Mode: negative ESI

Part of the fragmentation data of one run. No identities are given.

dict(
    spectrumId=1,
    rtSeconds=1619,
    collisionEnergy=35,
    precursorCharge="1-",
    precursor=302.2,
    mz_array=[142.0, 155.1, 157.0, 169.2, 218.9, 232.8, 242.1, 243.1, 245.8, 255.0, 256.3, 257.1, 258.9, 266.0, 270.0, 271.0, 275.9, 280.8, 282.2, 283.2, 284.1, 285.2],
    intensity_array=[13, 12, 10, 11, 100, 22, 94, 20, 12, 15, 8, 5, 12, 7, 81, 8, 6, 8, 30, 11, 82, 25]
)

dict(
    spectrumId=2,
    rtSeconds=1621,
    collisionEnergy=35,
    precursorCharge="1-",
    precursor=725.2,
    mz_array=[255.1, 256.1, 257.0, 283.3, 284.0, 285.1, 286.0, 309.0, 325.9, 327.1, 339.1, 356.9, 393.1, 575.1, 576.1, 593.1, 594.1, 654.6, 655.9, 657.7, 677.7, 679.1],
    intensity_array=[24, 5, 8, 8, 45, 52, 4, 10, 6, 19, 8, 8, 7, 100, 23, 99, 29, 4, 4, 6, 7, 6]
)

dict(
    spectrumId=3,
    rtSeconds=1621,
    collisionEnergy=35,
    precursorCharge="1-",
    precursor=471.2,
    mz_array=[220.9, 277.0, 282.9, 350.0, 379.9, 403.0, 411.1, 413.0, 423.9, 424.9, 426.9, 451.9],
    intensity_array=[1, 3, 1, 1, 2, 4, 1, 2, 6, 3, 100, 1]
)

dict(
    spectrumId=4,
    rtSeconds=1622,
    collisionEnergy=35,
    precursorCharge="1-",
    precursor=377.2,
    mz_array=[174.9, 179.1, 290.5, 295.5, 307.8, 309.0, 310.0, 331.0, 331.9, 332.7, 333.9, 349.0, 358.9],
    intensity_array=[1, 7, 2, 2, 3, 3, 2, 100, 22, 20, 6, 2, 3]
)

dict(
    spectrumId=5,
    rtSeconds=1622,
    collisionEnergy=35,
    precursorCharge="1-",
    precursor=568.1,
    mz_array=[207.0, 218.8, 304.0, 325.3, 347.9, 348.9, 390.9, 403.7, 416.7, 432.3, 471.2, 483.0, 484.5, 499.0, 499.8, 500.7, 508.9, 521.1, 522.0, 523.1, 524.4, 536.8],
    intensity_array=[13, 3, 18, 2, 100, 6, 3, 2, 3, 3, 2, 2, 2, 6, 5, 6, 2, 10, 9, 17, 5, 2]
)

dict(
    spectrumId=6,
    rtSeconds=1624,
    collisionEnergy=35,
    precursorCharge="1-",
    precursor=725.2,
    mz_array=[255.1, 256.0, 257.1, 283.2, 284.0, 285.1, 285.9, 309.1, 327.1, 328.2, 357.1, 369.0, 393.1, 431.0, 458.9, 575.1, 576.2, 589.9, 593.1, 594.1, 677.7, 678.8],
    intensity_array=[22, 4, 13, 3, 39, 43, 9, 11, 26, 4, 8, 3, 4, 3, 7, 95, 31, 4, 100, 34, 6, 4]
)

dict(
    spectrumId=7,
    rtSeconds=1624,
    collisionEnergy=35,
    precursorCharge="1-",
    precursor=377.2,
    mz_array=[148.9, 161.0, 179.0, 179.8, 239.9, 290.9, 309.1, 320.9, 330.9, 331.9, 332.7, 333.8, 359.0],
    intensity_array=[2, 1, 13, 1, 2, 2, 1, 1, 100, 25, 25, 2, 4]
)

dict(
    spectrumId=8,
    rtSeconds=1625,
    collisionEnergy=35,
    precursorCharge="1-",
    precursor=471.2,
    mz_array=[219.3, 249.5, 250.2, 263.0, 277.1, 337.0, 346.9, 390.4, 402.0, 402.9, 404.0, 411.2, 423.6, 425.0, 426.5, 427.1, 428.0, 429.1, 434.5, 451.8, 452.6, 457.1],
    intensity_array=[4, 2, 3, 4, 12, 2, 2, 2, 5, 9, 2, 4, 3, 21, 29, 100, 3, 6, 6, 5, 5, 2]
)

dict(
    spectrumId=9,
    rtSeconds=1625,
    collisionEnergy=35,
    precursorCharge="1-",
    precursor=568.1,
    mz_array=[207.0, 219.0, 304.0, 322.3, 341.3, 344.1, 347.8, 348.8, 390.8, 432.9, 483.6, 498.9, 499.8, 500.8, 508.8, 520.0, 521.0, 521.9, 523.2, 524.3, 534.3, 558.2],
    intensity_array=[21, 5, 23, 2, 2, 2, 100, 4, 2, 2, 2, 4, 2, 5, 5, 7, 11, 10, 18, 7, 2, 2]
)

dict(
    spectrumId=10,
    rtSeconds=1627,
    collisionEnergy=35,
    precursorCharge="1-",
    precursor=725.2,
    mz_array=[227.0, 255.0, 256.0, 257.0, 281.1, 283.3, 284.0, 285.1, 286.2, 309.1, 326.0, 327.1, 328.2, 339.1, 357.0, 459.1, 575.1, 576.1, 593.0, 594.1, 657.0, 677.2],
    intensity_array=[5, 21, 5, 12, 4, 5, 40, 42, 9, 9, 3, 20, 3, 7, 5, 8, 97, 24, 100, 32, 3, 4]
)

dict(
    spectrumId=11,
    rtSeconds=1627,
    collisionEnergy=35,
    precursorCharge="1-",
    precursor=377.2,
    mz_array=[160.9, 179.1, 184.9, 288.4, 296.4, 309.0, 314.4, 317.3, 321.0, 330.3, 331.0, 332.0, 332.8, 333.9, 341.1, 357.9, 359.1, 360.3],
    intensity_array=[1, 10, 1, 2, 1, 2, 1, 1, 2, 9, 100, 27, 12, 5, 1, 2, 3, 1]
)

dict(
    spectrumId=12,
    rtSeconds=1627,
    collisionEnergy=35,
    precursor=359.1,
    mz_array=[127.0, 153.0, 154.0, 197.0, 198.1, 289.9, 290.8, 291.9, 299.0, 300.9, 302.1, 302.8, 315.0, 340.4],
    intensity_array=[2, 12, 2, 100, 13, 6, 11, 1, 2, 2, 3, 2, 4, 1]
)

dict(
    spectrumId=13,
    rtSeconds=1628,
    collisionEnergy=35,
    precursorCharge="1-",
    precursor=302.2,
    mz_array=[142.2, 164.0, 169.0, 170.0, 199.0, 218.8, 232.8, 233.9, 235.0, 242.1, 243.2, 246.0, 254.9, 256.0, 257.0, 264.2, 266.1, 270.1, 282.1, 282.9, 284.2, 285.2],
    intensity_array=[5, 5, 3, 5, 3, 38, 6, 4, 3, 100, 12, 4, 10, 6, 6, 4, 4, 22, 8, 3, 73, 16]
)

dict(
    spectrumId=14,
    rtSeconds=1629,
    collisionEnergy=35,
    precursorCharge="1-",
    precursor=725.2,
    mz_array=[255.0, 256.1, 257.0, 283.0, 284.0, 285.0, 286.0, 309.0, 327.0, 328.0, 339.0, 357.1, 393.0, 459.0, 575.0, 576.1, 577.2, 593.1, 594.2, 595.1, 659.3, 678.6],
    intensity_array=[16, 6, 9, 4, 36, 47, 7, 9, 24, 5, 6, 4, 4, 7, 100, 26, 9, 80, 26, 9, 13, 4]
)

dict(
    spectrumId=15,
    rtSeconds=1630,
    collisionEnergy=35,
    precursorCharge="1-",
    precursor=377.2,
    mz_array=[119.0, 160.9, 178.9, 220.8, 270.7, 291.1, 308.1, 308.9, 309.8, 320.9, 329.7, 331.0, 332.0, 332.9, 333.9, 334.8, 341.2, 358.0, 359.0],
    intensity_array=[1, 1, 17, 1, 2, 1, 1, 2, 2, 1, 2, 100, 25, 14, 7, 3, 2, 1, 3]
)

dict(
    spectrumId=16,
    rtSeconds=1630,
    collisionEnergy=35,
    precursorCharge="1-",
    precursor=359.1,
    mz_array=[153.1, 197.0, 198.1, 289.9, 290.9, 300.9, 302.2, 302.8, 313.8, 314.8, 341.0],
    intensity_array=[11, 100, 7, 4, 9, 1, 3, 2, 1, 2, 1]
)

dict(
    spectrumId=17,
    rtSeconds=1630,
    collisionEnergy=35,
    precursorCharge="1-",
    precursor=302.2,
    mz_array=[142.1, 143.0, 151.0, 157.1, 164.0, 218.9, 224.4, 232.8, 240.6, 242.1, 243.1, 256.2, 257.0, 264.3, 266.2, 270.1, 271.1, 280.9, 282.2, 283.0, 284.2, 285.3],
    intensity_array=[2, 2, 3, 3, 3, 29, 3, 3, 2, 100, 10, 3, 4, 2, 5, 18, 4, 2, 4, 3, 64, 11]
)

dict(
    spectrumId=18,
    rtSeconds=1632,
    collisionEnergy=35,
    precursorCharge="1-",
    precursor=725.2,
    mz_array=[255.0, 256.1, 257.0, 282.9, 284.0, 285.0, 286.1, 309.0, 326.1, 327.1, 328.1, 357.0, 369.2, 459.1, 575.1, 576.1, 577.2, 593.1, 594.1, 595.1, 659.2, 678.8],
    intensity_array=[23, 7, 11, 7, 47, 48, 9, 13, 4, 21, 4, 4, 3, 9, 95, 27, 7, 100, 30, 8, 8, 4]
)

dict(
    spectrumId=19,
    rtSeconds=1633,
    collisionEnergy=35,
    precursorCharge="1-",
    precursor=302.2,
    mz_array=[151.0, 179.1, 218.9, 232.8, 234.8, 236.1, 242.1, 243.3, 246.0, 255.0, 256.2, 257.1, 259.2, 266.2, 270.0, 271.1, 273.1, 280.2, 282.2, 283.0, 284.2, 285.3],
    intensity_array=[2, 3, 29, 3, 2, 2, 100, 19, 5, 3, 4, 7, 3, 3, 23, 4, 2, 2, 2, 5, 63, 10]
)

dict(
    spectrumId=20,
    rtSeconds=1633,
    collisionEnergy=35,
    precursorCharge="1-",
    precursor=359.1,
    mz_array=[153.0, 196.9, 198.0, 289.9, 290.9, 298.9, 302.1, 302.8, 313.4, 314.4],
    intensity_array=[11, 100, 8, 3, 5, 1, 2, 1, 1, 1]
)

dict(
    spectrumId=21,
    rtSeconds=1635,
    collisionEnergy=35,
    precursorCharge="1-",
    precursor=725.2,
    mz_array=[226.9, 255.1, 255.9, 257.0, 282.9, 284.0, 285.0, 286.1, 309.1, 326.2, 327.1, 328.1, 357.3, 393.2, 459.0, 575.0, 576.0, 577.1, 593.1, 594.2, 595.1, 659.0],
    intensity_array=[4, 24, 4, 11, 4, 41, 43, 11, 10, 6, 18, 6, 4, 4, 9, 100, 26, 5, 93, 30, 12, 12]
)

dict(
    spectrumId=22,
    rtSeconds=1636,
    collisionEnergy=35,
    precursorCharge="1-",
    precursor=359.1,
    mz_array=[153.0, 154.0, 196.9, 198.1, 289.8, 290.9, 299.1, 300.3, 302.3, 314.9],
    intensity_array=[14, 1, 100, 7, 2, 4, 1, 1, 2, 1]
)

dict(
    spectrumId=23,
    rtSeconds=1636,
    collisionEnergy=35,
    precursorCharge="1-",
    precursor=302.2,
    mz_array=[151.0, 164.0, 169.0, 179.0, 218.9, 224.3, 233.0, 233.8, 234.9, 242.1, 243.1, 255.0, 256.0, 256.9, 269.9, 271.1, 272.0, 272.9, 280.8, 282.8, 284.2, 285.2],
    intensity_array=[4, 3, 3, 6, 45, 4, 5, 2, 5, 100, 17, 6, 10, 7, 28, 5, 7, 4, 3, 5, 41, 16]
)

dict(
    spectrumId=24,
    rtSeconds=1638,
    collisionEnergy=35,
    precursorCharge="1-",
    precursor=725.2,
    mz_array=[227.0, 255.1, 256.0, 257.0, 284.0, 285.0, 286.0, 309.1, 327.0, 339.0, 357.1, 393.1, 459.0, 575.0, 576.0, 577.0, 593.0, 594.0, 595.1, 659.3, 678.8, 680.1],
    intensity_array=[4, 26, 4, 18, 47, 43, 9, 8, 26, 5, 5, 5, 7, 99, 30, 9, 100, 28, 8, 6, 8, 4]
)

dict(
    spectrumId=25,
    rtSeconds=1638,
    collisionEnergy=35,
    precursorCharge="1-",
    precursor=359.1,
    mz_array=[153.1, 197.0, 198.0, 289.8, 290.8, 291.8, 314.1, 341.1],
    intensity_array=[13, 100, 8, 3, 7, 1, 1, 1]
)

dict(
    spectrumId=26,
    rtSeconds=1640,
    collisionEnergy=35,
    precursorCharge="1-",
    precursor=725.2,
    mz_array=[255.0, 256.0, 257.0, 283.0, 283.9, 285.0, 286.0, 309.0, 310.0, 326.9, 327.9, 357.1, 393.0, 459.1, 575.0, 576.1, 577.2, 593.1, 594.1, 595.1, 659.1, 678.7],
    intensity_array=[29, 5, 12, 4, 38, 57, 9, 12, 5, 22, 6, 5, 5, 5, 100, 30, 8, 98, 35, 10, 12, 12]
)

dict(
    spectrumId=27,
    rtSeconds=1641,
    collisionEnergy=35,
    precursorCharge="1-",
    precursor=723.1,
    mz_array=[227.1, 255.0, 257.0, 283.8, 285.0, 298.9, 309.1, 325.9, 327.0, 339.0, 393.0, 431.1, 459.2, 575.1, 593.1, 609.0, 653.6, 674.8, 676.8],
    intensity_array=[1, 10, 3, 16, 19, 1, 5, 2, 10, 1, 2, 1, 4, 43, 45, 6, 3, 2, 100]
)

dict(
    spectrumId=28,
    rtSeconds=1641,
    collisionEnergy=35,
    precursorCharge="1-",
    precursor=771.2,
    mz_array=[299.9, 300.9, 302.0, 434.0, 463.2, 535.1, 588.9, 591.2, 609.2, 633.3, 635.3, 658.0, 674.0, 686.5, 701.8, 702.8, 712.0, 724.0, 724.9, 731.5, 749.5, 753.1],
    intensity_array=[2, 100, 14, 2, 4, 2, 2, 8, 6, 2, 2, 2, 2, 2, 2, 6, 2, 9, 7, 3, 2, 2]
)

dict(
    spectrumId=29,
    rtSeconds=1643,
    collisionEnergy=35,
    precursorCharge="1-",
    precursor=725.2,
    mz_array=[227.0, 254.9, 255.9, 257.1, 283.1, 284.0, 285.0, 286.0, 309.0, 326.4, 327.1, 328.1, 459.2, 575.1, 576.1, 577.2, 593.1, 594.1, 595.2, 659.1, 678.9, 679.6],
    intensity_array=[5, 23, 4, 15, 6, 44, 47, 9, 8, 5, 15, 5, 9, 100, 25, 7, 92, 27, 7, 13, 13, 5]
)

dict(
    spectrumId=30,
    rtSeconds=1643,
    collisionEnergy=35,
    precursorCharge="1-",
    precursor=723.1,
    mz_array=[227.1, 255.0, 256.9, 282.8, 284.0, 285.0, 309.1, 325.9, 327.2, 339.1, 357.1, 393.2, 431.2, 459.1, 575.0, 579.1, 593.1, 609.0, 653.8, 675.0, 676.7, 677.6],
    intensity_array=[1, 9, 3, 2, 14, 15, 5, 2, 10, 1, 3, 3, 1, 3, 35, 1, 38, 5, 2, 2, 100, 2]
)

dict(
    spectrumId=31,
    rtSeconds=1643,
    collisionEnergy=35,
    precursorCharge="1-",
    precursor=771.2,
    mz_array=[273.1, 301.0, 302.0, 463.1, 535.1, 574.0, 591.0, 592.1, 609.1, 630.0, 671.0, 702.3, 703.5, 723.6, 724.5, 725.4, 726.7, 728.1, 732.9, 746.1, 749.8, 753.3],
    intensity_array=[3, 100, 15, 2, 3, 3, 4, 3, 4, 3, 3, 3, 3, 3, 6, 4, 4, 4, 2, 2, 5, 5]
)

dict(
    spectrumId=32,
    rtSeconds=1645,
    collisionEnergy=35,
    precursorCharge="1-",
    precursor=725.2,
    mz_array=[227.1, 255.0, 256.2, 257.0, 283.0, 284.0, 285.1, 286.1, 309.2, 326.8, 328.0, 393.0, 458.9, 575.0, 576.0, 577.0, 593.1, 594.1, 595.0, 659.1, 677.9, 678.7],
    intensity_array=[3, 22, 6, 11, 6, 46, 44, 9, 7, 24, 4, 4, 7, 86, 28, 7, 100, 35, 9, 5, 6, 11]
)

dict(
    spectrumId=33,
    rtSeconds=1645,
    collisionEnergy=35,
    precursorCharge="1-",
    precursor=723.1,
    mz_array=[255.1, 257.1, 284.0, 285.1, 309.0, 327.1, 339.0, 357.0, 431.2, 459.1, 575.2, 579.1, 593.0, 609.1, 653.2, 674.9, 676.2, 676.9],
    intensity_array=[7, 2, 10, 15, 3, 8, 2, 2, 1, 1, 32, 1, 31, 8, 1, 2, 13, 100]
)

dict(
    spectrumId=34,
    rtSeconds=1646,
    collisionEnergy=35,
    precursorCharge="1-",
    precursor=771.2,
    mz_array=[300.4, 301.0, 302.0, 510.6, 527.9, 578.8, 591.1, 593.7, 633.1, 634.5, 673.4, 703.1, 704.0, 723.1, 724.1, 725.0, 726.2, 728.0, 733.8, 737.1, 750.4, 753.1],
    intensity_array=[10, 100, 19, 4, 3, 3, 3, 3, 4, 3, 3, 7, 3, 8, 9, 9, 4, 4, 3, 5, 8, 8]
)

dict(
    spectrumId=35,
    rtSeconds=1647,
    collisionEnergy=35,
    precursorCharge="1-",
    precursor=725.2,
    mz_array=[255.0, 257.0, 281.1, 283.1, 284.1, 285.1, 286.2, 309.0, 327.0, 328.0, 339.1, 357.0, 431.0, 459.0, 575.1, 576.0, 577.2, 593.0, 594.1, 595.1, 677.8, 678.8],
    intensity_array=[20, 12, 4, 5, 39, 51, 6, 10, 25, 5, 5, 5, 5, 7, 91, 30, 6, 100, 30, 8, 10, 19]
)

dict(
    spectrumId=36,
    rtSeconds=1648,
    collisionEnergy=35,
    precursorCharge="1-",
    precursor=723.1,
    mz_array=[226.8, 255.0, 257.1, 283.9, 285.0, 309.0, 327.1, 339.2, 357.1, 393.0, 459.1, 575.1, 593.1, 609.1, 653.9, 654.8, 675.1, 676.2, 676.8, 677.8],
    intensity_array=[1, 7, 3, 10, 8, 4, 6, 2, 1, 2, 2, 26, 29, 5, 1, 1, 2, 8, 100, 2]
)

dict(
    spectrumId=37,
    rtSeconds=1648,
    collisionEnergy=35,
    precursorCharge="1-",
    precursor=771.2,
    mz_array=[300.4, 301.0, 302.0, 381.1, 464.1, 591.1, 609.3, 619.0, 634.6, 693.2, 703.0, 712.3, 713.5, 723.1, 724.0, 724.9, 725.9, 737.3, 739.4, 750.7, 751.5, 752.5],
    intensity_array=[13, 100, 7, 7, 6, 20, 9, 7, 10, 8, 8, 8, 6, 15, 13, 17, 7, 7, 6, 10, 7, 9]
)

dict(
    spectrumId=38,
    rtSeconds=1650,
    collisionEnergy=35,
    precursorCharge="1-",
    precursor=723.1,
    mz_array=[227.1, 255.1, 257.1, 283.0, 284.0, 285.1, 309.0, 327.1, 357.1, 459.2, 575.2, 593.1, 609.0, 609.9, 654.2, 675.0, 676.2, 676.8, 677.9],
    intensity_array=[1, 6, 2, 2, 10, 9, 4, 6, 1, 3, 25, 24, 5, 1, 2, 3, 9, 100, 1]
)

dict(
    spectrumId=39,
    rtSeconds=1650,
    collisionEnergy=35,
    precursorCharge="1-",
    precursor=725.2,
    mz_array=[255.1, 256.2, 257.1, 284.0, 285.0, 286.0, 309.0, 326.5, 327.1, 357.0, 393.0, 459.0, 575.0, 576.1, 577.1, 593.1, 594.1, 595.2, 659.3, 678.0, 678.8, 679.7],
    intensity_array=[28, 8, 15, 50, 49, 8, 15, 7, 20, 5, 6, 5, 99, 35, 6, 100, 31, 12, 8, 7, 12, 5]
)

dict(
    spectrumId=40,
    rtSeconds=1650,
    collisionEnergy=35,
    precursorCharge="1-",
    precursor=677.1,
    mz_array=[609.0, 610.0, 630.9],
    intensity_array=[100, 12, 1]
)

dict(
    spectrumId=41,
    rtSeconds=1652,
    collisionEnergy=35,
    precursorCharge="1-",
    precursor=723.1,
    mz_array=[255.0, 257.1, 284.0, 285.1, 309.1, 327.0, 357.0, 459.1, 575.1, 579.0, 593.1, 609.2, 610.2, 652.9, 654.0, 675.0, 676.7],
    intensity_array=[6, 1, 8, 9, 2, 4, 2, 2, 21, 1, 21, 5, 2, 1, 1, 3, 100]
)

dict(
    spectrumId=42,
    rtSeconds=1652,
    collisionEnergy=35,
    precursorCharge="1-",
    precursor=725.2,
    mz_array=[255.0, 256.0, 257.0, 283.9, 285.0, 286.0, 309.0, 327.0, 328.1, 357.1, 393.1, 459.1, 575.1, 576.1, 577.2, 593.1, 594.1, 595.2, 659.1, 678.0, 678.8, 679.7],
    intensity_array=[24, 8, 12, 45, 48, 9, 11, 25, 4, 4, 4, 9, 100, 33, 8, 98, 36, 7, 6, 10, 21, 4]
)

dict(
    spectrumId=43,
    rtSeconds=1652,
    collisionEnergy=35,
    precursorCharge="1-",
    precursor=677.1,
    mz_array=[609.0, 610.1, 630.9],
    intensity_array=[100, 12, 2]
)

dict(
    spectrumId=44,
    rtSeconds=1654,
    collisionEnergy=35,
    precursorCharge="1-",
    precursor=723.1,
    mz_array=[255.0, 257.1, 283.2, 284.0, 284.9, 308.9, 327.1, 357.0, 459.1, 575.1, 593.1, 609.0, 675.0, 676.7, 677.7],
    intensity_array=[5, 2, 1, 6, 9, 3, 3, 1, 2, 22, 16, 6, 3, 100, 1]
)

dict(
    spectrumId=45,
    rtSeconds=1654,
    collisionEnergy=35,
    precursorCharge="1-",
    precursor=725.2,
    mz_array=[255.1, 256.1, 257.1, 282.8, 284.0, 285.0, 286.0, 309.0, 327.1, 328.0, 357.2, 459.0, 575.1, 576.2, 577.2, 593.1, 594.1, 595.1, 659.2, 677.8, 678.7, 679.9],
    intensity_array=[20, 7, 13, 6, 40, 68, 9, 15, 24, 6, 6, 6, 98, 32, 8, 100, 32, 7, 8, 8, 20, 7]
)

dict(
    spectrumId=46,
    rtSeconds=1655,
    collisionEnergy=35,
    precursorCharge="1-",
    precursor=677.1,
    mz_array=[609.1, 610.2, 630.9],
    intensity_array=[100, 9, 1]
)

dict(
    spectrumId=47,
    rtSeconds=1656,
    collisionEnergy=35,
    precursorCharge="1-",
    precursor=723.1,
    mz_array=[255.0, 257.1, 283.9, 285.1, 309.0, 326.2, 327.2, 431.1, 459.1, 575.1, 579.0, 593.1, 609.1, 675.0, 676.7],
    intensity_array=[4, 3, 6, 8, 2, 1, 3, 1, 2, 21, 1, 19, 5, 3, 100]
)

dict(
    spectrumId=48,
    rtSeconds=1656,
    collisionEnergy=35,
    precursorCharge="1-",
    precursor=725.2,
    mz_array=[255.0, 256.1, 257.1, 283.2, 284.0, 285.1, 286.0, 309.1, 326.0, 326.9, 357.0, 393.1, 459.1, 575.0, 576.0, 577.2, 593.1, 594.1, 595.1, 677.8, 678.8, 680.0],
    intensity_array=[21, 5, 11, 5, 43, 45, 9, 12, 5, 21, 5, 5, 7, 90, 25, 6, 100, 27, 6, 6, 22, 6]
)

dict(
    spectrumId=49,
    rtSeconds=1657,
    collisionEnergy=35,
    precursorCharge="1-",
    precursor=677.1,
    mz_array=[609.1, 610.1, 630.9],
    intensity_array=[100, 9, 2]
)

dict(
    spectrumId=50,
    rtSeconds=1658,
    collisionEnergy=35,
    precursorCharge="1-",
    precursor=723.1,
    mz_array=[255.1, 257.0, 284.0, 285.1, 309.0, 327.1, 575.2, 593.1, 609.1, 675.0, 676.7],
    intensity_array=[2, 1, 6, 5, 1, 4, 13, 13, 6, 3, 100]
)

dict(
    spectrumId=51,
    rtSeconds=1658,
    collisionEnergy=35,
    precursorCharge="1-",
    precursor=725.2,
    mz_array=[255.0, 256.2, 257.1, 281.0, 282.9, 284.0, 285.1, 286.2, 309.0, 327.0, 328.0, 357.0, 459.1, 575.1, 576.1, 577.1, 593.1, 594.0, 595.0, 659.3, 677.7, 678.8],
    intensity_array=[22, 7, 13, 4, 4, 45, 56, 6, 12, 22, 5, 5, 7, 84, 23, 9, 100, 29, 7, 6, 9, 30]
)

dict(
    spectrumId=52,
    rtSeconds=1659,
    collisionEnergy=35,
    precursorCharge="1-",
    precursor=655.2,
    mz_array=[415.2, 429.3, 468.5, 523.0, 535.4, 553.8, 564.0, 564.8, 585.7, 586.9, 593.2, 596.0, 596.9, 601.0, 607.6, 608.6, 610.0, 618.1, 633.1, 634.1, 635.2, 636.4],
    intensity_array=[4, 5, 4, 7, 4, 5, 5, 5, 6, 4, 4, 10, 4, 3, 12, 8, 5, 5, 100, 56, 10, 8]
)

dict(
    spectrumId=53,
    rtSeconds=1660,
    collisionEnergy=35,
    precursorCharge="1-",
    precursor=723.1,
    mz_array=[255.0, 257.0, 284.0, 285.1, 309.0, 327.1, 357.0, 459.0, 575.0, 593.1, 609.1, 610.1, 675.0, 676.7],
    intensity_array=[3, 1, 4, 5, 1, 2, 1, 1, 13, 14, 6, 1, 4, 100]
)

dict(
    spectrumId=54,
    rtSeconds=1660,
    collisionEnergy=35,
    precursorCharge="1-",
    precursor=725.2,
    mz_array=[255.0, 256.1, 257.1, 284.0, 285.0, 286.0, 309.1, 326.0, 327.0, 327.9, 339.1, 459.0, 575.1, 576.0, 577.1, 593.1, 594.1, 595.1, 677.0, 677.7, 678.8, 679.8],
    intensity_array=[26, 5, 12, 57, 42, 7, 13, 6, 24, 6, 6, 9, 93, 35, 10, 100, 32, 9, 4, 11, 27, 5]
)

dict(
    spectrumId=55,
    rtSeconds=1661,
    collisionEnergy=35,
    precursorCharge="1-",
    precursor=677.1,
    mz_array=[609.0, 610.1, 630.9],
    intensity_array=[100, 9, 2]
)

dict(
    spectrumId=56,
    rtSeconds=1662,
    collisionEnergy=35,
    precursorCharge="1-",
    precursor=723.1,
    mz_array=[255.1, 284.1, 285.2, 327.1, 393.0, 575.1, 593.1, 609.1, 675.0, 676.7],
    intensity_array=[2, 5, 6, 3, 1, 11, 11, 4, 2, 100]
)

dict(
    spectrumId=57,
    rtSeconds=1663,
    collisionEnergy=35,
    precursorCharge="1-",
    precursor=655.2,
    mz_array=[369.9, 404.6, 417.0, 466.9, 490.8, 535.0, 564.7, 573.2, 585.7, 586.6, 595.5, 596.5, 602.3, 606.9, 607.9, 609.8, 611.2, 625.0, 633.0, 634.1, 635.1, 636.1],
    intensity_array=[2, 2, 2, 2, 4, 2, 2, 3, 2, 3, 6, 4, 3, 4, 6, 4, 3, 3, 100, 24, 13, 3]
)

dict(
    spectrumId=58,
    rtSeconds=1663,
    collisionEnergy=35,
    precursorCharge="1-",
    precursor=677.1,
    mz_array=[609.0, 610.1, 631.0],
    intensity_array=[100, 8, 2]
)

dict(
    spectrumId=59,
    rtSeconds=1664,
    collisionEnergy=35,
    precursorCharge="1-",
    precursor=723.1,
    mz_array=[255.1, 284.1, 285.1, 327.0, 575.1, 593.2, 609.1, 674.9, 676.7],
    intensity_array=[3, 3, 4, 2, 9, 11, 6, 3, 100]
)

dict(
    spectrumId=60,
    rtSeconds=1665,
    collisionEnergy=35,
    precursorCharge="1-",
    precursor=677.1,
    mz_array=[609.0, 610.2, 630.9],
    intensity_array=[100, 6, 2]
)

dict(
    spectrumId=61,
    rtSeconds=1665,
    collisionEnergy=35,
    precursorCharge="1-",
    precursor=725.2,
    mz_array=[255.1, 256.1, 257.0, 284.0, 285.1, 286.0, 308.9, 326.1, 327.0, 339.1, 393.2, 459.1, 575.1, 576.1, 577.2, 593.1, 594.0, 595.1, 659.3, 678.0, 678.8, 679.7],
    intensity_array=[22, 6, 11, 48, 52, 11, 11, 5, 24, 5, 8, 8, 95, 35, 7, 100, 25, 8, 6, 11, 36, 9]
)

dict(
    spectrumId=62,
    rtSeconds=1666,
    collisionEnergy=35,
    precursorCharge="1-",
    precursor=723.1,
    mz_array=[255.1, 284.1, 285.1, 327.1, 575.1, 593.2, 609.2, 675.0, 676.7],
    intensity_array=[2, 3, 4, 3, 9, 7, 6, 3, 100]
)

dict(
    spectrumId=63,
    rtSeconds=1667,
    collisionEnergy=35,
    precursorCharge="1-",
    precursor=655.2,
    mz_array=[297.2, 447.2, 502.9, 512.6, 563.0, 563.9, 578.0, 586.7, 591.4, 593.4, 594.7, 595.8, 596.6, 607.9, 609.5, 610.8, 611.8, 633.0, 634.1, 635.1, 637.1, 650.6],
    intensity_array=[2, 2, 4, 2, 4, 4, 2, 3, 2, 2, 2, 9, 4, 4, 7, 2, 2, 100, 20, 9, 2, 2]
)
